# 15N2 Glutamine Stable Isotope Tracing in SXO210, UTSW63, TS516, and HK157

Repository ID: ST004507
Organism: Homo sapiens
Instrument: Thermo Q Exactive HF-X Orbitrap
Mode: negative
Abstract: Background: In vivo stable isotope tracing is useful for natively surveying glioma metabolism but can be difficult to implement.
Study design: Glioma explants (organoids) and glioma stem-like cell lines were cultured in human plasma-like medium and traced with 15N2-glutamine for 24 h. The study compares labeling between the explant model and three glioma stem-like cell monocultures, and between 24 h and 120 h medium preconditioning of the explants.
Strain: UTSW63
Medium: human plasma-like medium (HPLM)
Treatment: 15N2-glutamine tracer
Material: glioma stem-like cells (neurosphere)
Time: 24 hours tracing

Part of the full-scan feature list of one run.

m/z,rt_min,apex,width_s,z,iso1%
116.905,12.16,1.6e5,33,-,-
141.048,12.16,4.9e4,21,-,-
101.080,12.16,4.1e4,41,-,-
73.041,12.16,3.8e4,43,-,-
194.856,12.18,1.4e5,37,-,-
96.977,12.18,4.4e4,8,-,-
594.825,12.18,2.9e4,28,-,-
193.026,12.20,3.2e4,37,-,-
456.857,12.20,3.0e4,13,-,-
144.030,12.20,2.7e4,7,-,-
122.033,12.20,2.7e4,32,-,-
176.895,12.22,5.9e4,11,-,-
239.059,12.22,3.6e4,152,-,-
378.879,12.22,2.9e4,28,-,-
97.029,12.22,2.7e4,8,-,-
269.248,12.22,2.6e4,29,-,-
352.997,12.26,3.3e4,23,-,-
488.905,12.26,3.3e4,28,-,-
101.042,12.28,4.2e4,47,-,-
173.082,12.28,3.3e4,26,-,-
196.065,12.28,3.0e4,20,-,-
129.038,12.28,2.7e4,20,-,-
408.891,12.29,4.0e4,162,-,-
73.018,12.29,3.4e4,12,-,-
137.035,12.31,4.2e4,28,-,-
141.020,12.31,3.6e4,7,-,-
120.035,12.31,3.4e4,30,-,-
266.941,12.31,3.3e4,54,-,-
181.072,12.31,3.1e4,25,-,-
282.957,12.31,3.1e4,49,-,-
95.986,12.31,3.0e4,6,-,-
410.987,12.31,3.0e4,32,-,-
112.937,12.33,1.2e5,8,-,-
137.996,12.33,8.1e4,131,-,-
224.804,12.33,6.2e4,8,-,-
96.977,12.33,5.2e4,7,-,-
172.916,12.33,3.9e4,22,-,-
452.884,12.33,3.5e4,148,-,-
360.989,12.33,3.4e4,141,-,-
510.839,12.33,3.1e4,44,-,-
